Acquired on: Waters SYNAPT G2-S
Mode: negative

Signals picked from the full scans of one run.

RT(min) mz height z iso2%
2.70 197.082 5.3e2 - -
2.70 398.035 4.7e2 - -
2.70 263.090 3.9e2 - -
2.70 143.071 2.5e2 - -
2.72 348.138 3.3e3 - -
2.72 129.055 2.3e3 - -
2.72 379.198 2.2e3 - -
2.72 349.148 1.1e3 - -
2.72 237.079 1.0e3 - -
2.72 609.185 9.7e2 - -
2.72 187.098 9.3e2 - -
2.72 590.285 8.4e2 1 -
2.72 290.107 5.9e2 - -
2.72 239.071 4.6e2 - -
2.72 167.071 3.8e2 - -
2.72 432.188 3.4e2 - -
2.72 174.955 3.0e2 - -
2.73 371.135 3.3e3 - -
2.73 477.177 1.4e3 - -
2.73 231.124 1.1e3 - -
2.73 257.013 7.7e2 - -
2.73 139.040 7.2e2 - -
2.73 365.085 5.6e2 - -
2.73 226.018 4.8e2 - -
2.75 206.083 2.6e3 - -
2.75 288.146 1.8e3 - -
2.75 373.150 1.7e3 - -
2.75 270.008 1.1e3 - -
2.75 162.023 1.1e3 - -
2.75 261.135 9.1e2 - -
2.75 362.152 8.8e2 - -
2.75 363.162 7.6e2 - -
2.75 109.029 6.8e2 - -
2.75 257.140 5.5e2 - -
2.75 433.113 2.9e2 - -
2.75 101.024 2.6e2 - -
2.78 334.133 2.9e3 1 -
2.78 306.138 2.6e3 - -
2.78 111.081 2.2e3 - -
2.78 256.119 2.2e3 1 -
2.78 388.158 1.8e3 - -
2.78 429.213 1.1e3 - -
2.78 263.096 1.0e3 - -
2.78 215.129 9.9e2 - -
2.78 625.143 6.6e2 1 -
2.78 445.208 5.9e2 - -
2.78 282.135 5.6e2 - -
2.78 540.205 5.0e2 - -
2.78 367.050 4.9e2 - -
2.78 651.122 3.7e2 - -
2.78 220.993 3.6e2 - -
2.78 315.144 3.4e2 - -
2.78 381.117 3.3e2 - -
2.78 284.151 2.9e2 - -
2.80 307.140 2.5e3 - -
2.80 254.049 2.4e3 1 -
2.80 216.124 1.7e3 - -
2.80 341.124 1.3e3 - -
2.80 399.118 7.5e2 - -
2.80 447.225 5.8e2 - -
2.80 313.165 4.4e2 - -
2.80 247.026 3.9e2 - -
2.81 466.069 2.1e3 - -
2.81 464.166 1.9e3 - -
2.81 216.028 1.8e3 - -
2.81 378.160 1.4e3 - -
2.81 601.203 1.3e3 - -
2.81 137.024 9.7e2 - -
2.81 429.178 9.4e2 - -
2.81 299.065 8.4e2 - -
2.81 192.066 6.1e2 - -
2.81 461.240 4.8e2 - -
2.83 376.144 2.1e3 1 -
2.83 665.175 1.5e3 1 -
2.83 285.135 1.3e3 - -
2.83 195.066 9.8e2 - -
2.83 405.178 7.7e2 - -
2.83 146.061 6.1e2 - -
2.83 439.161 3.6e2 - -
2.83 353.130 3.5e2 - -
2.83 330.102 3.0e2 - -
2.85 535.183 3.4e3 - -
2.85 255.066 2.4e3 - -
2.85 320.118 2.4e3 1 -
2.85 369.099 1.6e3 - -
2.85 469.055 1.4e3 - -
2.85 291.136 9.7e2 - -
2.85 801.226 9.6e2 - -
2.85 191.020 8.5e2 - -
2.85 437.166 4.7e2 - -
2.85 529.070 4.6e2 - -
2.85 377.196 4.3e2 - -
2.85 196.007 3.2e2 - -
2.85 161.045 3.0e2 - -
2.85 269.140 2.7e2 - -
2.85 291.045 2.5e2 - -
2.87 332.118 1.9e3 1 -
2.87 243.124 1.8e3 - -
2.87 204.068 1.2e3 - -
2.87 187.133 9.0e2 - -
2.87 304.123 7.4e2 - -
2.87 262.011 6.8e2 - -
2.87 202.109 6.7e2 - -
2.87 307.176 5.9e2 - -
2.87 288.091 5.4e2 - -
2.87 521.065 3.8e2 - -
2.87 301.038 3.7e2 - -
2.87 133.014 2.7e2 - -
2.88 549.163 4.3e3 1 -
2.88 121.066 1.9e3 - -
2.88 263.150 1.6e3 - -
2.88 295.130 1.5e3 - -
2.88 213.113 1.3e3 - -
2.88 257.103 1.1e3 - -
2.88 259.119 9.4e2 - -
2.88 358.198 9.0e2 - -
2.88 417.177 8.2e2 - -
2.88 293.119 8.1e2 - -
2.88 220.000 7.8e2 1 -
2.88 241.108 7.7e2 - -
2.88 382.059 7.7e2 - -
2.88 251.104 7.5e2 - -
2.88 245.140 6.7e2 - -
2.88 250.109 5.0e2 - -
2.88 413.148 4.5e2 - -
2.88 357.118 3.8e2 - -
2.88 326.162 2.9e2 - -
2.88 166.052 2.8e2 - -
2.90 287.151 1.6e3 - -
2.90 373.115 1.3e3 - -
2.90 310.128 8.7e2 - -
2.90 367.144 6.8e2 - -
2.90 193.035 6.6e2 - -
2.90 350.144 4.8e2 - -
2.90 177.055 3.7e2 - -
2.90 441.180 3.6e2 - -
2.90 317.160 3.6e2 - -
2.92 127.112 3.3e3 1 -
2.92 319.141 3.2e3 - -
2.92 185.118 2.3e3 - -
2.92 547.149 1.8e3 - -
2.92 273.170 1.0e3 - -
2.92 283.156 9.2e2 - -
2.92 237.077 7.1e2 - -
2.92 554.223 6.8e2 - -
2.92 565.242 6.2e2 - -
2.92 377.182 5.1e2 - -
2.92 709.332 4.3e2 - -
2.92 275.188 3.3e2 - -
2.92 447.217 3.2e2 - -
2.92 101.024 2.9e2 - -
2.93 392.189 3.4e3 - -
2.93 138.092 3.0e3 - -
2.93 284.024 2.8e3 - -
2.93 333.192 1.1e3 - -
2.93 252.086 1.1e3 - -
2.93 301.166 7.6e2 - -
2.93 246.007 6.7e2 - -
2.93 223.062 5.8e2 - -
2.93 463.089 3.0e2 - -
2.93 294.019 2.8e2 - -
2.96 194.082 2.9e3 - -
2.96 392.139 2.2e3 1 -
2.96 201.113 2.2e3 - -
2.96 513.066 2.1e3 - -
2.96 685.176 1.9e3 - -
2.96 663.195 1.8e3 1 -
2.96 688.227 1.3e3 - -
2.96 543.047 9.9e2 - -
2.96 183.103 8.7e2 - -
2.96 440.159 8.2e2 - -
2.96 292.122 4.7e2 - -
2.96 565.194 3.6e2 - -
2.96 189.990 2.7e2 - -
2.98 299.056 2.7e3 - -
2.98 467.061 2.5e3 1 -
2.98 103.055 2.4e3 - -
2.98 307.140 2.2e3 - -
2.98 119.050 1.8e3 - -
2.98 193.051 9.4e2 - -
2.98 415.145 7.1e2 - -
2.98 221.084 5.9e2 - -
2.98 264.124 3.5e2 - -
3.00 199.098 3.1e3 - -
3.00 303.109 2.1e3 - -
3.00 253.051 2.1e3 - -
3.00 278.102 9.6e2 - -
3.00 424.163 6.4e2 - -
3.00 1027.535 6.1e2 1 -
3.00 271.156 6.1e2 - -
3.00 428.169 5.4e2 - -
3.00 301.129 5.3e2 - -
3.00 313.166 5.0e2 - -
3.00 295.013 4.6e2 - -
3.00 573.131 3.4e2 - -
3.00 257.140 3.3e2 - -
3.00 429.084 2.4e2 - -
3.01 416.156 3.1e3 - -
3.01 491.156 1.3e3 1 -
3.01 236.096 8.6e2 - -
